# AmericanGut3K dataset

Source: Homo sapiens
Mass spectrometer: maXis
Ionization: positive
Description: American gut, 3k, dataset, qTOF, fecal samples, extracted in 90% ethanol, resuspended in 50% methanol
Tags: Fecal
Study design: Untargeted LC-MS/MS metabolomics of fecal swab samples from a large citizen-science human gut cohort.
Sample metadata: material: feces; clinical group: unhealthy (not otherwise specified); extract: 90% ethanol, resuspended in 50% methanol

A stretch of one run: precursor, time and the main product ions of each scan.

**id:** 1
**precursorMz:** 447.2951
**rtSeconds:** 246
          mz       Height
=========================
    447.2937          100
    428.3165           54
    430.3221            8
    271.2054            7
    445.2171            6
    429.3235            5
    161.1301            4
    193.1301            3
    301.2203            3
    403.1385            3
    325.1019            3
    326.1204            3
    409.2724            3
    172.0191            3
    332.0245            3
    123.0438            3
    289.1585            3
    129.0722            3
    251.1742            3
    445.2862            3
    123.0783            3
    147.1165            3
    219.1698            3
    401.1281            3
    429.2961            3
    434.7649            3
    445.7743            3
    199.1254            2

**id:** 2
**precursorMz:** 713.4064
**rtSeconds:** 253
          mz       Height
=========================
    357.2067          100
    339.1955           60
    311.2003           32
    293.1934           22
    358.2076           17
    340.1983           14
    253.1618           11
    225.1262           10
    147.0818           10
    177.1270           10
    241.1212            9
    359.2153            9
    121.0639            8
    265.1713            8
    171.0791            7
    185.1385            6
    312.2051            6
    305.1949            5
    178.1342            5
    135.0799            4
    303.8535            4
    413.1727            4
    618.8867            4
    171.1205            4
    352.8502            4
    331.1878            4
    163.0378            4
    303.1647            4

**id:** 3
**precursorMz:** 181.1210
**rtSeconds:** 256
          mz       Height
=========================
    181.1239          100
    141.9576           17
    135.1166           12
    157.9760           12
    159.9778           11
    136.1187            9
    161.1021            8
    125.0571            7
    139.1109            7
    107.0840            5
    150.0086            5

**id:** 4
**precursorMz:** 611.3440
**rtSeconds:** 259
          mz       Height
=========================
    293.1841          100
    168.1020           66
    150.0891           61
    611.3488           60
    294.1870           23
    169.1107           17
    466.2340           14
    301.1542           13
    530.2205           12
    204.1579           11
    537.3649           11
    355.2369           11
    563.1833           11
    168.0518           10
    309.1660           10
    573.7687           10
    295.1880           10
    151.0959            9
    275.1746            9
    333.1786            9
    405.0713            9
    560.7920            9
    391.2356            8
    412.2188            8
    601.2911            8
    358.7059            8
    608.3779            8
    273.1216            7

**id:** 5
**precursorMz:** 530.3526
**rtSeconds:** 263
          mz       Height
=========================
    143.1061          100
    530.3589           56
    528.3031           16
    511.3175           15
    327.0414           14
    477.1993           14
    291.1924           12
    416.3004           12
    199.1190           11
    527.2504           10
    482.7338           10
    182.0801            9
    275.0712            9
    428.1444            9
    446.7262            9
    223.1695            9
    384.1197            8
    429.4736            8
    513.3166            8
    245.1403            8
    469.2453            8
    194.1024            7
    267.1617            7
    366.3051            7
    503.8479            7
    247.0688            7
    139.1113            7
    209.1533            7

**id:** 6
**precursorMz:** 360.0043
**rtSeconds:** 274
          mz       Height
=========================
    341.2125          100
    313.2120           58
    314.2184           17
    117.0689           14
    235.1514           14
    145.0650           13
    295.1971           13
    360.0037           12
    339.0065           12
    163.1181           11
    240.1669           11
    161.1303           10
    225.1497           10
    291.1164           10
    358.1776           10
    243.1747           10
    119.0863            9
    229.1243            9
    121.1034            9
    203.0947            9
    213.0630            9
    343.2758            9
    275.1208            8
    162.0977            8
    273.0993            8
    323.2566            8
    358.0119            8
    149.0933            7

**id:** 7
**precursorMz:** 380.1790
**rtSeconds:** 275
          mz       Height
=========================
    361.2851          100
    380.1788           37
    341.1328           25
    319.1517           21
    344.2558           21
    201.1287           19
    133.1027           17
    248.1906           17
    281.7469           17
    227.2003           17
    364.7074           16
    101.8893           16
    345.2581           16
     95.0881           15
    119.0871           15
    233.1184           15
    328.9828           15
    363.2766           15
    263.1590           14
    273.1692           14
    358.1251           14
    361.6936           14
    271.0923           14
    350.9648           14
    228.1755           13
    138.0970           13
    242.1531           12
    321.1688           12

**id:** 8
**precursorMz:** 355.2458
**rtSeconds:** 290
          mz       Height
=========================
    355.2448          100
    337.1854           10
    124.0805            8
    148.1268            8
    269.1316            7
    219.1012            6
    344.7984            6
    294.1447            6
    310.9469            6
    117.0717            5
    147.0905            5
    127.9977            5
    222.0871            5
    213.0387            4
    331.3021            4
    167.1063            4
    199.0406            4

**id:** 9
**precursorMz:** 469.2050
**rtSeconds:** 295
          mz       Height
=========================
    469.2076          100
    467.2278           51
    147.1174           36
    444.1801           16
    181.1258           16
    413.2682           13
    335.2410           13
    349.1623           13
    289.2176           12
    409.1879           11
    467.0006           11
    170.0585           11
    191.1026           11
    201.1346           11
    407.2003           11
    388.2987           11
    205.0627           10
    447.5026           10
    119.0836           10
    265.1063           10
    347.1876           10
    391.1387           10
    410.1799           10
    193.1282            9
    297.2109            9
    344.2537            9
    379.0410            9
    203.1307            9

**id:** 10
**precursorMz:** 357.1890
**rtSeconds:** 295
          mz       Height
=========================
    357.1879          100
    355.2482           13
    326.0984            7
    355.1877            6
    339.2408            6
    231.0796            6
    313.1834            6
    252.1246            5
    221.1569            5
    346.2129            5
    262.1588            5
    296.2059            4
    168.0309            4
    312.1922            4
    341.0984            4
    345.2086            4
    337.2259            3
    355.1240            3
    139.1128            3

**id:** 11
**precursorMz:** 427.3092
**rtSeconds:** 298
          mz       Height
=========================
    171.1380          100
    409.2809           17
    172.1420            7
    133.0857            4
    173.1453            4
    410.2844            4
     89.0590            2

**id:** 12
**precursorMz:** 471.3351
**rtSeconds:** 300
          mz       Height
=========================
    171.1380          100
    453.3070           16
    172.1422           13
    471.3372            5
    133.0849            4
    454.3139            4
     89.0604            3
    469.2147            3

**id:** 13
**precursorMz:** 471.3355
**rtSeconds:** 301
          mz       Height
=========================
    171.1382          100
    453.3069           17
    172.1422            9
    454.3137            5
    133.0859            5
    469.2068            3
     89.0600            3

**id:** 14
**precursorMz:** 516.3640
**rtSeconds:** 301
          mz       Height
=========================
    171.1380          100
    514.3589           25
    497.3308           19
    172.1412            7
    498.3345            6
    133.0858            4
     89.0593            3
    177.1119            3

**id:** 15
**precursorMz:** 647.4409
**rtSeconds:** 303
          mz       Height
=========================
    171.1376          100
    647.4380           21
    629.4111           14
     89.0594            8
    172.1429            7
    133.0852            6
    630.4256            5
    177.1118            3

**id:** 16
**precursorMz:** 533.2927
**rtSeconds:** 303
          mz       Height
=========================
    533.2968          100
    109.0997            4
    517.3123            3
    337.0949            3
    473.2553            3
    306.1660            3
    159.1157            3
    531.3571            3
    215.1414            2
    187.1006            2
    161.1307            2
    242.9068            2
    181.1616            2
    475.2944            2
    490.2786            2
    153.0973            2
    430.2784            2
    526.3049            2
    231.1707            2
    232.1686            2
    315.1471            2
    382.2363            2
    519.3293            2
    311.1189            2
    308.1407            2
     87.0451            2
    147.0406            2
    347.0998            2

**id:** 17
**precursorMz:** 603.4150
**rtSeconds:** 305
          mz       Height
=========================
    171.1381          100
    585.3864           19
    603.4144           16
    172.1418            7
    133.0848            7
     89.0602            4
    586.3857            3
    221.1342            2

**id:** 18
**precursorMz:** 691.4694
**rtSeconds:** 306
          mz       Height
=========================
    171.1378          100
    691.4656           25
    673.4343           18
    172.1428           14
    133.0855           12
    177.1124            7
     89.0587            5
    674.4344            4
    551.2969            4
    355.1349            2
    329.7383            2
    674.4820            2
    675.4370            2
    323.1782            2
    191.0857            2

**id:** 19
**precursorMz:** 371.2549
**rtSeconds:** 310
          mz       Height
=========================
    325.2539          100
    371.2568           78
    353.2484           60
    147.1143           48
    199.1485           42
    145.1014           25
    326.2669           24
    161.1308           23
    197.1325           17
    308.2432           16
    369.2269           13
    343.2636           13
    355.2657           13
    213.1631           11
    162.1355           11
    249.1459           10
    303.9591           10
    251.1773           10
    277.1917           10
    251.1379            9
    125.0182            9
    173.1208            9
    245.1566            9
     81.0668            9
    208.0157            9
    246.1612            9
    261.0002            9
    350.0105            9

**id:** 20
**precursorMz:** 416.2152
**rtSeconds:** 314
          mz       Height
=========================
    119.0849          100
    135.0800           13
    120.0887           10
    107.0853            4
    281.1407            3
    129.0529            2
    147.0636            2
    133.0642            2

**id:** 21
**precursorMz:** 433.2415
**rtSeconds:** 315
          mz       Height
=========================
    119.0848          100
    135.0802           44
    415.2115           44
    281.1372           13
    416.2149           12
    120.0910           11
    129.0538            8
    405.1562            5
    277.1091            5
    136.0840            4
    282.1466            4
    107.0858            3
     91.0402            3
     85.0275            3
    147.0622            3
    111.0435            2
    300.1116            2
    295.1179            2
    428.1744            2
    412.1985            2
    217.1235            2

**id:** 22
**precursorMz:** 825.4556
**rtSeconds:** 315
          mz       Height
=========================
    437.1937          100
    438.1966           27
    409.2226           11
    439.2032           11
    411.2034           10
    413.2017            5
    416.2152            4
    823.3564            4
    205.1216            4
    822.9428            4
    120.0875            3
    558.7027            3
    350.1984            3
    482.9214            3
    267.2082            3
    329.1936            3
    823.4531            3
    315.1638            3
    357.1430            3
    397.2372            3
    667.7654            3
    780.3623            3
    343.1348            3
    353.1924            3
    395.1731            3
    625.3171            3
    747.0240            3
    272.1263            3

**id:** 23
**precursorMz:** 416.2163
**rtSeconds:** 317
          mz       Height
=========================
    119.0851          100
    120.0888           15
    135.0803           14
    416.2163            5
    107.0850            4
    129.0535            3
    147.0624            2

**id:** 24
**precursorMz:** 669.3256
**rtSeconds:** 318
          mz       Height
=========================
    357.1452          100
    359.1503           26
    358.1526           19
    437.1820           11
    343.1430           10
    243.1518            9
    317.0706            8
    244.1690            8
    497.4048            7
    623.0381            7
    653.2512            7
    375.1756            6
    173.1311            6
    331.2082            6
    401.3002            6
    622.0403            6
     81.0708            6
    318.0268            6
    325.2181            6
    456.1292            6
    159.1145            5
    314.1895            5
    369.1701            5
    407.3197            5
    395.2233            5
    525.1448            5
    512.3191            5
    153.0755            5

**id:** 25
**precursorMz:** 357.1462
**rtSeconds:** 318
          mz       Height
=========================
    357.1462          100
    313.1788            5
     83.0848            5
    213.1657            5
    315.1837            5
     97.0125            5
    205.1623            5
     75.0529            4
    139.1090            4
    247.1525            4
     91.0554            4
    233.1488            4
    333.1998            4
    255.0903            4
    355.2232            4
    200.1547            4
    314.1821            3
    191.0746            3
    232.1588            3
    332.1889            3

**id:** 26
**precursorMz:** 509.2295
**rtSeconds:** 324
          mz       Height
=========================
    449.2099          100
    390.2000           64
    506.3198           64
    391.2202           59
    450.2126           57
    141.0910           56
    493.3227           54
    115.0766           52
    151.0742           52
    219.1744           51
    135.0805           48
    169.1058           46
    185.0802           46
    449.2572           46
    465.1677           46
    473.1781           46
    195.0477           44
    254.1727           44
    292.0262           43
    426.1295           43
    148.1189           41
    186.0797           41
    287.0132           41
    392.1948           41
    507.2988           41
    205.0213           39
    205.1564           39
    388.1482           39

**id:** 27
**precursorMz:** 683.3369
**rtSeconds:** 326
          mz       Height
=========================
    357.1480          100
    371.1636           46
    358.1526           30
    372.1608           29
    375.1526           29
    680.4633           18
    679.4545           17
    185.1359           16
    681.3428           14
    623.3032           14
    683.3389           13
    681.2946           12
    239.1202           11
    296.1786           11
    371.1273           11
     85.1005           11
    178.1178           11
    660.1804           11
    269.2187           11
    621.2881           10
    649.4501           10
    373.1653           10
    139.0743           10
    371.7969            9
    668.2901            9
    681.4762            9
    470.3301            8
    169.0304            8

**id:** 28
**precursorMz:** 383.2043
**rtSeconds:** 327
          mz       Height
=========================
    383.2038          100
    323.1808           16
    109.0653           13
    324.8579           11
    209.1932            9
    107.0858            8
    133.0900            7
    381.2312            7
    245.1332            6
    232.1313            6
    267.2181            6
    324.1808            5
    323.1471            5

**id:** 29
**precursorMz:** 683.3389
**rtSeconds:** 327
          mz       Height
=========================
    371.1644          100
    357.1508           61
    358.1529           23
    679.4607           21
    681.3052           13
    335.1601           13
    373.1734           13
    680.4642           12
    625.3185           11
    375.1529           11
     92.0546           11
    306.1758           10
    662.8450           10
    649.4503            9
     89.0613            9
    542.2179            9
    147.1221            8
    585.2573            8
    634.6813            8
    372.1700            8
    347.1463            8
    467.3779            8
    337.1540            7
    645.4898            7
    667.4412            7
    173.0428            7
    353.1810            7
    277.0065            7

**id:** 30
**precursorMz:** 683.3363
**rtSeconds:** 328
          mz       Height
=========================
    357.1471          100
    371.1626           55
    681.3035           18
    358.1521           16
    359.1368           16
    371.9775           14
    372.1589           12
     91.0542           11
    354.1747           11
    520.2844           10
    295.1653           10
    680.1006           10
    335.1594            9
    261.1413            9
    321.2372            9
    337.1799            9
    391.1547            9
    347.1233            8
    267.1700            8
    144.0982            7
    269.2097            7
    371.0934            7
    563.2352            7
    218.9656            7
    373.1325            7
    201.1624            7
    176.1132            6
    323.2563            6

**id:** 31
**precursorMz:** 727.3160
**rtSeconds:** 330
          mz       Height
=========================
    727.3245          100
    725.3354           46
    667.2988           31
    285.1818           26
    666.3186           20
    413.2659           18
    547.2418           15
    665.3113           14
    371.1641           14
    117.0713           14
    487.2296           14
    721.2824           14
    485.2441           13
    607.2891           13
    365.2049           11
    411.1754           10
    603.4342           10
    157.0987           10
    648.3307           10
    669.2975           10
    145.1044            9
    181.0969            9
     93.0698            9
    357.1407            9
    399.2750            9
    423.3185            9
    151.1103            8
    189.1086            8

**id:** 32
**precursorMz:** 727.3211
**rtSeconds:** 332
          mz       Height
=========================
    727.3177          100
    725.3392           68
    225.1717           26
    607.2676           22
    667.2949           18
    285.1879           16
    425.2431           12
    143.0941           12
    485.2471           11
    606.3049           11
    668.3096           11
    223.1714           10
    409.2153           10
    227.1746            9
    279.0050            9
    604.9590            9
    223.0490            9
    487.2441            9
    606.9290            9
     87.0459            9
    328.1751            9
    383.1635            9
    665.3145            9
    670.2959            8
    600.0870            8
    170.1101            8
    526.3090            8
    535.1238            8

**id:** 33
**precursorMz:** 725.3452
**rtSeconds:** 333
          mz       Height
=========================
    225.1651          100
    665.3117           92
    645.3152           67
    646.3235           63
    607.2713           62
    285.1875           59
    666.3118           59
    681.3568           59
    667.2920           55
    199.1410           52
    605.2948           51
    721.4766           51
    286.1868           47
    409.2994           45
    667.3339           45
    115.0499           43
    401.1838           41
    426.2282           41
    427.2071           41
    606.2927           40
    185.0252           38
    723.3108           38
    227.1499           37
    183.0460           36
    183.1182           36
    188.0443           36
    588.8317           36
    177.1300           34

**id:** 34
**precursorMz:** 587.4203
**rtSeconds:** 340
          mz       Height
=========================
    199.1694          100
    569.3911           16
    587.4216           13
    200.1725           12
     89.0604            5
    570.3958            5
    133.0862            5
    584.2720            3
    201.1694            3

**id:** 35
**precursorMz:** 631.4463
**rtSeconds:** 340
          mz       Height
=========================
    199.1695          100
    631.4460           17
    613.4139           15
    200.1732           12
    614.4141            5
     89.0603            5
    133.0862            4
    177.1126            3
    463.2491            2

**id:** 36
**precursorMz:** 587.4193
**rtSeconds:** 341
          mz       Height
=========================
    199.1691          100
    569.3906           18
    587.4194           15
    200.1736           12
    570.3945            5
    133.0847            5
     89.0591            5
    584.2733            3
    177.1143            2

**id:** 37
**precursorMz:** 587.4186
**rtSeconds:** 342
          mz       Height
=========================
    199.1692          100
    569.3881           15
    587.4199           12
    200.1725            9
    570.3984            7
    177.1130            4
    133.0859            4
    584.2828            2
     89.0598            2

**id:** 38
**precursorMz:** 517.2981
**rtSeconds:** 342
          mz       Height
=========================
    517.2999          100
    199.1693            4
    459.2975            3
    121.0968            3
    515.3076            2
    278.2165            2
    455.1500            2
    473.1635            2
    439.2737            2
    454.1526            2
    325.0224            2
    515.3437            2
    492.1426            2
    200.1719            2
    261.2212            2
    455.2941            2
    107.0879            2
    118.0870            2
    184.0697            2
    465.8079            2
    389.2083            1
    159.1175            1
    185.0623            1
    241.1360            1
    105.0716            1
    213.2397            1
    257.2238            1
    304.1918            1

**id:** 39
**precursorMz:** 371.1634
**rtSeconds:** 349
          mz       Height
=========================
    371.1645          100
    369.2400            8
    161.1031            7
    369.2622            7
    309.3097            7
    121.0660            6
    179.0488            6
    202.9744            6
     83.0503            6
    200.1516            6
    327.1917            6
    153.1266            5
    369.1873            5
    241.0968            5
    269.1361            5
    152.9657            5
    177.1364            5
    101.0582            5
    199.0347            4
    122.0681            4
    268.2637            4
     91.0542            4
    135.0794            4
    299.2762            4
    249.1808            4
    310.1563            4
    291.2010            4
    328.2004            4

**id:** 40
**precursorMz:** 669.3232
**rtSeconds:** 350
          mz       Height
=========================
    609.2958          100
    667.3238           75
    227.1809           62
    550.2705           45
    489.2511           27
    341.2188           24
    429.2171           23
    610.2906           22
    665.4395           21
    607.3049           21
    171.1145           20
    117.0706           20
    327.2032           18
    487.2656           18
    547.2771           16
    228.1850           15
    622.0306           15
    143.0884           14
    549.2621           13
    145.0992           13
    185.1334           12
    359.2240           12
    159.1177           11
    166.0912           11
    119.0829           11
    608.2926           10
    667.7552           10
    243.2063           10

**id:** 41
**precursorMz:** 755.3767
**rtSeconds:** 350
          mz       Height
=========================
    753.3776          100
    695.3221           54
    693.3414           50
    313.2182           23
    753.5120           23
    635.3144           18
    515.2601           18
    751.4229           18
    634.3373           17
    184.1192           16
    455.2444           16
    513.2693           16
    253.1960           15
    131.0844           14
    636.3022           13
    181.1061           12
    575.2723           12
     99.0482           12
    696.3352           12
    137.0833           12
    593.3137           12
    685.3962           11
    731.3205           11
    176.9226           11
    397.1613           11
    410.2031           11
    753.4810           11
    121.0992           11

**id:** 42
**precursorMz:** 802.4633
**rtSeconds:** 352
          mz       Height
=========================
    476.2714          100
    433.2334           74
    477.2755           25
    799.4042           14
    221.1394           12
    328.1301           11
    476.2173           10
    118.0852           10
    145.0955            9
    313.2787            9
    772.8071            8
    197.1216            8
    800.9216            8
    714.4831            8
    370.9447            7
    478.2901            7
    758.3564            7
    370.1943            7
    397.1825            7
    433.1012            7
    475.2625            7
    547.2073            7
    793.9687            7
    247.2077            6
    415.2733            6
    654.4174            6
    693.4482            6
    729.3503            6

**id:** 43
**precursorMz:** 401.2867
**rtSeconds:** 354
          mz       Height
=========================
    401.2870          100
    296.2953           11
    115.9610            2
    207.9689            2
    399.2723            2
    212.9761            1
    247.9362            1
    367.0127            1
    399.3601            1
    295.9197            1
    399.1844            1
    354.0027            1
    298.2932            1
    319.1427            1
    161.1292            1
    193.1016            1
    340.8529            1
    174.1320            1
    212.9112            1
     93.0702            1
    363.1093            1
    383.3183            1
    199.1449            1
    276.9301            1
    117.0495            1

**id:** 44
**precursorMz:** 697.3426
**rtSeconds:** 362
          mz       Height
=========================
    697.3458          100
    695.3586           91
    637.3225           30
    635.3408           19
    577.2997           18
    695.2782           12
    575.3199           11
    133.0980           10
    397.2384            9
    213.1656            9
    457.2712            9
    233.1917            9
    456.2940            8
    694.3532            7
    313.2488            7
    638.3323            7
    517.2735            7
    457.2361            7
    495.2624            6
    108.0871            6
    578.3054            6
    195.1211            6
    279.8197            6
    687.4379            6
    135.0757            5
    385.1769            5
    213.1262            5
    281.1824            5

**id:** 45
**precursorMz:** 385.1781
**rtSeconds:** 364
          mz       Height
=========================
    385.1808          100
    360.2220            8
    323.2063            8
    342.2157            6
    319.7983            6
    133.0639            5
    322.3126            5
    347.2862            5
    153.1304            5
    185.1334            5
    133.1028            5
    342.1921            5
    123.1162            4
    206.2013            4
    231.2105            4
    211.9452            4
    272.1688            4
    382.3225            4
    149.1334            3
    179.0990            3
    361.2289            3

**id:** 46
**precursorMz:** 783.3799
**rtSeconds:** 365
          mz       Height
=========================
    781.3992          100
    783.3715           97
    724.3645           22
    780.3911           21
    722.3655           19
    543.2919           17
    539.3029           17
    601.3448           16
    330.3181           14
    723.3389           14
    721.3757           14
    185.1314           13
    781.2477           13
    781.5324           13
    130.0820           12
    211.1548           11
    723.3898           11
    481.2884           11
    512.2936           11
    704.7068           11
    291.2282           11
    339.2496           11
    131.0912           10
    145.1024           10
    229.1432           10
    742.5876           10
    254.1587           10
    424.2164           10

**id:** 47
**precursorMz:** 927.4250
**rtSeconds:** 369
          mz       Height
=========================
    927.4176          100
    925.4398           76
    867.4025           35
    807.3799           23
    185.1338           20
    865.4311           17
    868.3952           15
    925.5441           14
    227.1844           13
    687.3381           13
    207.1051           12
    117.0679           12
    182.1102           11
    627.3145           11
    238.1623            9
    923.0325            9
    359.1183            9
    683.7415            9
    221.1311            9
    173.1078            9
    866.4249            9
    121.0605            8
    748.3552            8
    808.3965            8
    808.4428            8
    919.5479            8
    306.2271            8
    347.0254            8

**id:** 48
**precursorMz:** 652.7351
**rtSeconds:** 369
          mz       Height
=========================
    652.7436          100
    133.0867           61
     89.0591           58
    651.0815           46
    221.1461           42
    254.1478           35
    291.2370           34
     85.0981           31
    247.2069           31
    265.1632           30
    311.2059           29
    124.0808           27
    131.0713           27
    616.3820           26
    333.7253           24
    647.0508           24
    646.7376           23
    177.1083           23
    230.1570           23
    399.2769           23
    320.1777           21
    227.2034           21
    165.0887           20
    255.0724           19
    352.7469           19
    480.2288           19
    471.2693           19
    645.6957           18

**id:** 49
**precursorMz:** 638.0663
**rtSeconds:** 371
          mz       Height
=========================
    133.0842          100
    638.0620           74
     89.0593           51
    177.1112           44
    188.1040           41
    291.2328           37
    144.0775           34
    221.1408           33
    636.4133           33
    636.0779           33
    630.7318           30
    632.3907           27
    166.0921           26
    630.4026           23
    124.0816           20
     85.1021           20
    254.1403           18
    232.1343           18
    355.7434           18
    495.2579           16
    635.3964           15
    635.3409           15
    199.1275           14
    178.1156           14
    210.1203           14
    309.1841           14
    451.2323           13
    131.0721           12

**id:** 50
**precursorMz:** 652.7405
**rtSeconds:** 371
          mz       Height
=========================
    133.0835          100
    650.7590           82
     89.0582           68
    177.1140           52
    651.0857           40
    291.2356           39
     85.1024           31
    210.1200           31
    121.0626           31
    647.0559           26
    407.2029           25
    124.0784           25
    131.0665           24
    166.0921           24
    232.1355           23
    155.1019           22
    307.8525           22
    127.1510           21
    117.0908           21
    219.1274           21
    146.0953           20
     87.0451           20
    239.1528           19
    377.7495           19
    495.2518           18
    333.7197           18
    199.1373           17
    391.2352           17

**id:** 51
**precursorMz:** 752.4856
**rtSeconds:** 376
          mz       Height
=========================
    752.4858          100
    749.4519           14
    749.9510           12
    750.4526            6
    551.3060            3
    133.0855            3
    750.9557            2
     89.0590            2
    227.2010            2
    748.5330            1
